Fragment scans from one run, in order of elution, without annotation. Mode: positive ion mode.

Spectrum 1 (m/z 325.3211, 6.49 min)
[91.0516,211] / [98.9743,258] / [103.0807,148] / [123.1182,144] / [124.0155,177] / [126.9710,100] / [127.1122,201] / [144.0642,297] / [145.0515,158] / [179.0506,302] / [194.0813,302] / [200.8533,220] / [202.0809,211] / [215.0605,167] / [223.1325,158] / [225.1207,225] / [235.2462,306] / [251.0710,182] / [257.1560,239] / [266.2773,187] / [267.1312,158] / [268.2600,124] / [279.8980,177] / [281.2701,167] / [282.3548,201] / [283.2643,263] / [284.0478,77] / [285.2735,129] / [286.2771,201] / [302.2021,311] / [306.0159,211] / [310.1722,230] / [311.2130,91] / [317.0908,191] / [323.3274,234] / [325.3228,1000]

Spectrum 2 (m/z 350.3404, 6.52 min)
[95.0870,231] / [114.0866,157] / [133.0989,174] / [133.8408,203] / [156.1387,231] / [156.1785,223] / [163.1635,314] / [170.1534,136] / [184.1734,186] / [184.2031,99] / [185.0298,153] / [191.0301,149] / [198.8550,207] / [228.1708,141] / [239.0981,203] / [250.0766,211] / [253.9302,112] / [256.0446,153] / [264.1728,207] / [270.0606,145] / [286.9437,190] / [290.1588,145] / [293.2148,194] / [303.1881,236] / [307.1858,153] / [309.0844,103] / [309.2521,277] / [311.2412,194] / [312.1609,281] / [321.3177,459] / [329.1233,231] / [332.2289,203] / [334.1960,236] / [339.2085,207] / [348.3059,145] / [350.3422,1000]

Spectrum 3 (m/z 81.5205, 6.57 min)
[79.0191,1000]

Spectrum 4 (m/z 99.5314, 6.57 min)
[87.0047,621] / [88.0247,663] / [97.0286,1000] / [98.0154,684]

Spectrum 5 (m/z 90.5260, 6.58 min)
[79.0154,461] / [79.5219,374] / [79.8911,322] / [88.0228,1000]

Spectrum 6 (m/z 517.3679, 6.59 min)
[89.0611,183] / [132.0709,207] / [133.0865,292] / [135.0071,190] / [144.0786,237] / [177.1180,217] / [210.1134,234] / [232.1322,319] / [237.1162,217] / [245.8345,190] / [254.1447,220] / [271.2675,186] / [276.1685,230] / [298.1719,180] / [301.0144,190] / [343.0163,203] / [360.3297,186] / [361.6896,207] / [375.2487,180] / [385.1690,180] / [393.1897,190] / [411.1304,207] / [417.2361,207] / [425.2461,193] / [468.2997,217] / [484.2621,210] / [501.3642,207] / [508.2881,237] / [508.3398,363] / [508.8486,244] / [514.8787,261] / [515.3790,176] / [517.3703,1000]

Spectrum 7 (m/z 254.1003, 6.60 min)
[87.0430,138] / [95.0831,191] / [151.1581,144] / [158.0824,152] / [160.9929,129] / [172.0968,569] / [173.0965,123] / [173.1252,132] / [186.1094,176] / [189.0292,111] / [195.0963,299] / [210.1267,182] / [213.0389,91] / [213.9336,100] / [218.1563,176] / [226.2258,164] / [232.1461,161] / [236.1008,120] / [239.1525,243] / [254.0991,1000]

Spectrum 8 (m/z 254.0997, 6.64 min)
[83.0874,155] / [88.0507,158] / [94.8776,101] / [113.0927,173] / [114.0568,41] / [127.0023,114] / [149.1312,129] / [163.0761,196] / [171.9604,139] / [172.0977,1000] / [173.1033,224] / [178.1339,252] / [186.1156,363] / [191.0244,170] / [194.1033,224] / [209.0616,132] / [209.1392,221] / [210.1986,145] / [212.0156,186] / [212.1778,145] / [215.0254,145] / [215.1304,139] / [216.1434,224] / [219.2205,95] / [230.9902,107] / [231.0235,142] / [232.0157,155] / [237.2262,132] / [239.1424,167] / [249.0461,107] / [251.1244,120] / [254.0983,754]

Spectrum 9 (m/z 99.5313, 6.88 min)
[87.0017,1000] / [89.0011,985] / [97.0101,731] / [99.5288,851]

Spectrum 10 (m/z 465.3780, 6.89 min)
[89.0613,484] / [103.0788,405] / [113.1309,325] / [133.0891,1000] / [172.1092,310] / [177.1097,817] / [182.1044,413] / [183.2105,421] / [188.0984,508] / [215.7726,516] / [222.1387,341] / [227.0670,302] / [233.0797,786] / [234.0859,452] / [235.0878,389] / [240.0613,325] / [254.0992,310] / [254.1393,468] / [255.1069,341] / [260.9448,405] / [280.1210,365] / [283.1799,817] / [293.1841,381] / [314.9138,310] / [315.2950,413] / [321.2395,365] / [325.2573,325] / [335.1234,413] / [377.3352,310] / [381.1411,413] / [409.2057,333] / [420.2467,428] / [428.3678,357] / [445.1240,421] / [451.3610,333] / [463.2694,333]

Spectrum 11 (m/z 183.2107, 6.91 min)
[84.9591,472] / [85.0999,1000] / [99.0456,352] / [106.0429,472] / [108.0753,407] / [137.1059,481] / [139.0848,370] / [141.9550,472] / [145.9941,426] / [147.1181,528] / [159.1141,491] / [159.9704,380] / [162.0062,370] / [167.0786,509] / [178.9416,380] / [180.0204,750]

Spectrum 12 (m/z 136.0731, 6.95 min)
[97.9918,332] / [123.9868,243] / [134.0571,302] / [136.0766,1000]

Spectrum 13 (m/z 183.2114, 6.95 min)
[85.1021,685] / [92.0466,425] / [97.9760,822] / [97.9957,726] / [98.0725,233] / [101.9495,493] / [102.9658,575] / [105.0385,877] / [113.1288,1000] / [117.9843,452] / [124.0377,726] / [138.0247,397] / [141.0637,247] / [141.9567,726] / [155.0649,808] / [155.1169,726] / [169.0840,904] / [180.0177,849]

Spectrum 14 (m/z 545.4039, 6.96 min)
[179.1305,139] / [190.8927,167] / [203.1762,148] / [205.1306,133] / [237.1102,224] / [240.0860,512] / [241.2303,133] / [250.0609,158] / [252.9522,164] / [254.0633,136] / [261.1064,136] / [265.1626,158] / [291.7391,215] / [302.1193,130] / [320.2319,136] / [322.2417,139] / [334.9997,182] / [335.2581,136] / [337.1072,594] / [337.1939,142] / [343.2189,133] / [373.2296,142] / [386.9739,182] / [394.1602,127] / [415.9944,176] / [428.3719,155] / [429.2201,176] / [442.1425,133] / [498.4882,139] / [507.2444,130] / [510.4960,155] / [512.3079,170] / [513.6904,139] / [517.3152,161] / [519.7146,203] / [545.4033,1000]

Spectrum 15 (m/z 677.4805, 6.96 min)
[127.1504,127] / [133.0880,160] / [143.0162,142] / [163.0733,117] / [172.1118,132] / [179.1172,96] / [180.1031,122] / [186.1050,119] / [225.0970,127] / [311.1465,96] / [337.1011,398] / [338.1123,223] / [365.1312,650] / [376.0695,221] / [393.1110,129] / [412.0340,109] / [421.1929,170] / [422.2381,183] / [431.1871,124] / [445.2434,137] / [472.2362,124] / [510.2400,109] / [527.2926,107] / [562.9242,112] / [593.1069,145] / [600.7673,107] / [609.8065,150] / [612.7854,152] / [620.2742,109] / [630.9159,119] / [635.1678,122] / [637.3193,104] / [661.5316,96] / [675.3794,107] / [675.4509,104] / [677.4875,1000]

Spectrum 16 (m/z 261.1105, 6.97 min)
[92.1095,1000] / [107.0875,577] / [123.0433,705] / [156.9497,539] / [159.9654,346] / [168.9858,359] / [169.0478,423] / [173.0887,154] / [177.0504,462] / [184.0977,564] / [186.1158,961] / [192.9613,436] / [193.0248,782] / [203.0912,436] / [204.1352,539] / [219.9927,770] / [220.9403,397] / [221.9847,885] / [232.1220,449] / [234.9568,513] / [240.0336,333] / [240.7827,128] / [243.2075,539] / [243.8808,539] / [247.9401,64] / [249.1343,487] / [258.7271,103] / [259.1174,654]

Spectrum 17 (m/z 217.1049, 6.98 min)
[87.0425,253] / [92.9012,186] / [152.8963,150] / [158.0775,258] / [158.9612,227] / [160.9930,258] / [163.1444,242] / [175.0876,191] / [177.0822,227] / [185.8420,88] / [189.1114,165] / [217.1034,1000]

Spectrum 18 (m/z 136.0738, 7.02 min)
[95.0501,191] / [107.0505,214] / [107.0772,121] / [117.9600,335] / [136.0714,1000]

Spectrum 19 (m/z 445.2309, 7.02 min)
[159.0088,57] / [172.0930,64] / [174.1261,73] / [177.0900,83] / [179.0691,59] / [185.1244,64] / [233.0437,49] / [233.0724,66] / [234.0829,50] / [254.0983,57] / [259.0333,65] / [260.0463,59] / [272.1229,45] / [307.9005,56] / [315.0949,84] / [333.1042,73] / [341.2254,47] / [343.1582,64] / [343.2262,50] / [345.1775,49] / [360.0090,46] / [363.1961,73] / [377.2773,56] / [389.1650,84] / [389.2926,65] / [397.0311,55] / [401.1657,52] / [402.1499,64] / [405.9906,57] / [406.1628,55] / [409.3505,55] / [413.2940,46] / [425.3528,74] / [433.2123,74] / [443.3342,1000] / [445.2344,506]

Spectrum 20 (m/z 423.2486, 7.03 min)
[91.0440,413] / [143.0709,508] / [161.1292,294] / [162.9768,722] / [180.9892,413] / [181.0809,325] / [196.2116,460] / [216.9189,397] / [226.1960,389] / [233.0832,278] / [237.0488,349] / [238.0503,333] / [239.1411,389] / [265.2693,444] / [272.9927,413] / [310.2073,317] / [314.2086,349] / [316.3196,317] / [322.3023,357] / [325.1210,516] / [326.8764,317] / [333.3169,373] / [337.2012,286] / [338.0889,508] / [347.1713,310] / [349.1833,476] / [359.2172,405] / [365.1388,333] / [367.1888,1000] / [369.1882,333] / [374.1634,389] / [376.3163,341] / [377.6784,302] / [398.3037,444] / [421.3642,333] / [423.2435,603]

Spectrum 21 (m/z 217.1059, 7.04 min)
[101.0606,253] / [121.1036,196] / [135.1180,245] / [136.1252,261] / [150.0699,233] / [154.9980,204] / [161.0964,180] / [172.0935,188] / [189.1004,69] / [199.0849,184] / [204.1465,212] / [217.1047,1000]

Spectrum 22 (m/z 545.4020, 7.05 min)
[121.1036,135] / [139.0215,159] / [159.0488,198] / [170.1767,171] / [227.1268,132] / [229.9370,189] / [249.1090,114] / [301.1593,123] / [303.2365,93] / [313.2612,96] / [321.2359,114] / [327.2215,99] / [331.0521,126] / [337.1081,374] / [338.1035,249] / [350.4276,129] / [357.1138,105] / [365.1385,129] / [371.1696,129] / [377.0378,114] / [391.1030,111] / [399.2684,108] / [410.0104,105] / [410.2157,195] / [429.2652,165] / [450.0746,81] / [478.0345,204] / [486.1101,144] / [486.3206,108] / [489.2845,81] / [506.3356,123] / [521.2021,105] / [538.1685,96] / [540.2043,144] / [543.3326,141] / [545.4014,1000]

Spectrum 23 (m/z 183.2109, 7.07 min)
[85.0746,667] / [85.1021,570] / [97.9918,505] / [105.0329,1000] / [121.0600,710] / [125.9895,656] / [127.1527,699] / [139.9914,688] / [143.9641,710] / [169.0789,527] / [179.9778,463]

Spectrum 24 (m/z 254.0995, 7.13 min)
[87.0413,127] / [105.0379,72] / [116.0016,72] / [144.0547,124] / [172.0977,1000] / [172.8455,52] / [173.1047,146] / [182.1956,55] / [185.1271,85] / [185.2299,61] / [194.0509,48] / [194.0758,70] / [195.0881,114] / [226.2229,105] / [231.0811,109] / [233.1499,90] / [237.1254,103] / [239.1447,74] / [243.0648,83] / [248.9993,57] / [252.1338,52]

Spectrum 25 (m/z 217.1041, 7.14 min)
[80.9520,327] / [158.0775,249] / [171.0857,249] / [175.0955,321] / [191.1152,442] / [217.1049,1000]

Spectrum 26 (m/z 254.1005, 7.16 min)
[87.0463,88] / [109.0988,113] / [113.1330,82] / [123.0786,124] / [123.0963,63] / [134.0157,102] / [158.0851,81] / [161.1343,90] / [172.0991,1000] / [173.1099,104] / [174.9982,115] / [186.1131,115] / [186.1376,99] / [194.0874,106] / [195.0798,73] / [203.1479,59] / [203.2273,79] / [203.9961,56] / [211.1108,99] / [219.1178,95] / [239.1474,75] / [239.9197,50] / [254.0995,660]

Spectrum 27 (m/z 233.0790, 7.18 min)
[110.0895,49] / [128.9818,99] / [151.9439,109] / [158.0800,86] / [161.0662,105] / [166.8269,99] / [172.1001,251] / [178.9922,97] / [189.0266,90] / [211.0125,77] / [216.1758,127] / [217.1123,43] / [233.0791,1000]

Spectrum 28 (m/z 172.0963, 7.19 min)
[87.0449,363] / [91.9989,269] / [95.0870,400] / [114.0917,462] / [117.9649,156] / [143.0662,288] / [152.9381,344] / [155.9698,194] / [172.0989,1000]

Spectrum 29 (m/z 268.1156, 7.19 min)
[97.0689,256] / [100.1189,95] / [101.0621,190] / [123.0455,280] / [125.0984,360] / [161.0990,246] / [172.0948,327] / [181.0301,289] / [185.1272,332] / [186.1125,583] / [187.0973,208] / [197.1652,185] / [209.0906,208] / [211.0876,161] / [211.2114,218] / [212.1459,284] / [213.2335,180] / [216.2723,90] / [226.1243,175] / [229.2193,417] / [247.0237,194] / [249.1499,275] / [250.1489,147] / [251.2475,280] / [256.1050,228] / [258.8134,24] / [265.0396,47] / [266.1671,166] / [266.2093,142] / [266.2580,194] / [268.1134,1000]

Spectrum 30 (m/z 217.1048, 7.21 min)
[85.0654,273] / [101.0601,268] / [101.9455,206] / [133.9328,93] / [158.0850,351] / [159.0840,299] / [163.0809,237] / [172.0988,309] / [184.1141,325] / [189.1032,180] / [193.1546,263] / [204.1381,335] / [217.1039,1000]

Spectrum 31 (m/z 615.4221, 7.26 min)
[133.0871,287] / [139.1129,228] / [175.1455,218] / [177.1059,114] / [219.1736,238] / [230.0306,158] / [233.0741,287] / [251.1782,228] / [261.1118,267] / [299.1478,99] / [300.2147,158] / [320.9082,149] / [325.2071,223] / [335.2108,287] / [337.1046,223] / [338.0926,163] / [348.2836,153] / [350.1784,302] / [354.2418,188] / [366.1423,238] / [375.2795,188] / [378.3315,213] / [406.1348,163] / [415.2810,183] / [421.2500,193] / [441.2274,153] / [473.1741,178] / [518.2471,163] / [539.2946,168] / [550.2739,139] / [576.3098,376] / [581.3178,168] / [584.4667,262] / [598.2115,168] / [605.3615,168] / [615.4204,1000]

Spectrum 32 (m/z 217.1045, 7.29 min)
[97.9897,109] / [135.0903,87] / [145.1161,126] / [158.0832,167] / [160.0961,156] / [174.0630,126] / [175.1165,161] / [191.1537,137] / [195.0547,156] / [217.1069,1000]

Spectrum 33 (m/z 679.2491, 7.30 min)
[102.0699,709] / [203.9534,371] / [215.1480,541] / [220.0368,557] / [233.0770,314] / [249.1059,395] / [309.0003,371] / [323.2595,444] / [333.0555,314] / [337.1017,952] / [337.1251,331] / [338.1034,411] / [351.2283,347] / [359.3792,476] / [365.1335,1000] / [366.1316,532] / [367.1428,347] / [373.2332,371] / [407.3055,339] / [435.2961,298] / [445.0986,323] / [469.3715,339] / [481.2130,444] / [519.4379,363] / [546.9487,411] / [566.5761,306] / [582.7037,371] / [600.1434,339] / [613.2281,395] / [649.3864,444] / [656.4733,419] / [675.4307,355] / [675.4772,314] / [676.4955,339] / [677.4717,895] / [677.5457,355]

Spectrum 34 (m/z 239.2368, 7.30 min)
[105.0358,249] / [113.1266,266] / [130.0792,290] / [133.0988,379] / [160.0433,201] / [161.0964,225] / [163.0736,1000] / [172.0963,882] / [172.1639,379] / [216.1523,296] / [217.1385,237]

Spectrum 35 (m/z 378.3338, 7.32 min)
[109.1028,379] / [129.0494,293] / [145.0993,329] / [158.9949,779] / [171.1141,264] / [182.9880,307] / [186.0180,414] / [200.0622,314] / [201.0082,357] / [211.0152,314] / [244.9217,286] / [261.0216,236] / [261.1115,314] / [266.1376,257] / [269.0810,164] / [297.3037,407] / [323.1663,179] / [324.1965,1000] / [324.9558,71] / [325.2139,400] / [325.6945,100] / [333.2004,129] / [335.1412,179] / [337.1016,357] / [338.2933,264] / [339.0763,236] / [350.2525,229] / [356.1974,250] / [362.3437,243] / [376.2928,286] / [378.3300,864]

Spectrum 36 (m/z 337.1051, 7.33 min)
[82.0305,67] / [161.0332,57] / [172.9552,46] / [173.0101,41] / [189.1576,49] / [209.1852,53] / [237.0364,20] / [253.0657,54] / [254.1042,41] / [274.8450,58] / [283.1570,41] / [285.0437,16] / [293.2928,36] / [296.1564,24] / [303.2986,41] / [313.2188,26] / [317.2464,43] / [318.3380,27] / [321.3212,34] / [325.0024,43] / [334.9666,31] / [335.1230,26] / [335.1776,25] / [335.2159,71] / [337.1042,1000]

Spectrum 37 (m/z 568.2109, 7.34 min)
[133.0964,468] / [171.0985,209] / [172.1064,335] / [198.0733,266] / [199.1773,215] / [233.0829,222] / [243.9426,222] / [245.0804,424] / [245.1271,247] / [254.0968,525] / [255.1892,253] / [267.2545,335] / [268.1165,285] / [290.1619,316] / [299.1131,222] / [316.2733,304] / [336.0773,253] / [337.1033,1000] / [338.1089,247] / [339.1179,335] / [339.2191,304] / [375.1867,266] / [375.9226,386] / [378.3357,272] / [387.1847,247] / [395.3607,228] / [408.3290,260] / [416.9393,253] / [430.1840,285] / [437.2518,203] / [496.7580,253] / [511.1515,437] / [525.2857,348] / [551.2952,196] / [565.4122,297] / [566.3155,266]

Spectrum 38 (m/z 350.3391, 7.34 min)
[131.0014,514] / [143.0184,278] / [146.0828,472] / [149.0778,570] / [151.1141,667] / [170.0883,458] / [182.1927,458] / [205.0365,681] / [224.1759,528] / [239.2270,653] / [241.2176,472] / [251.0141,570] / [254.1105,611] / [257.2259,1000] / [266.1571,472] / [267.1668,736] / [289.1299,806] / [305.8836,862] / [308.3260,750] / [309.1329,681] / [312.9268,445] / [316.7013,889] / [320.6800,625] / [323.1234,445] / [333.1968,625] / [347.7973,347] / [348.1608,458]

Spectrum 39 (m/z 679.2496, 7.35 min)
[161.1392,282] / [190.1186,165] / [205.0706,184] / [209.1277,165] / [233.0705,180] / [235.0479,162] / [277.2167,132] / [300.8452,229] / [306.0992,147] / [326.9983,180] / [337.1063,391] / [338.1059,342] / [345.2178,282] / [353.2766,177] / [359.1717,132] / [365.1396,910] / [365.2371,162] / [366.1395,173] / [369.0580,188] / [378.2313,154] / [378.2971,150] / [402.2213,177] / [417.0854,237] / [430.2211,150] / [430.9926,124] / [437.3474,165] / [454.1834,169] / [480.3146,135] / [482.1901,169] / [489.3722,139] / [496.2839,173] / [535.3491,199] / [544.3569,162] / [602.3026,162] / [672.7615,173] / [677.4769,1000]

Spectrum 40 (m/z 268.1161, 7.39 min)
[83.0856,417] / [87.0498,405] / [101.0580,344] / [102.0698,166] / [109.0987,153] / [113.1456,276] / [158.1549,429] / [159.1189,227] / [172.0961,632] / [173.8715,98] / [174.0708,135] / [179.9508,160] / [180.9925,301] / [185.0891,294] / [186.1155,331] / [186.9574,270] / [192.0342,31] / [197.1957,344] / [198.0790,129] / [211.2030,301] / [225.0699,166] / [229.0724,362] / [229.2150,301] / [246.0883,307] / [247.2328,264] / [268.1170,1000]

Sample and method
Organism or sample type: Homo sapiens
Instrument: maXis (Bruker Daltonics maXis series)
Study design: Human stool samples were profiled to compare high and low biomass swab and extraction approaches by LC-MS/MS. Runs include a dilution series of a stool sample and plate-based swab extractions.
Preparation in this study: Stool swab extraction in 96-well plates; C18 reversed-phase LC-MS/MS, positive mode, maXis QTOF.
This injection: material: human stool
Data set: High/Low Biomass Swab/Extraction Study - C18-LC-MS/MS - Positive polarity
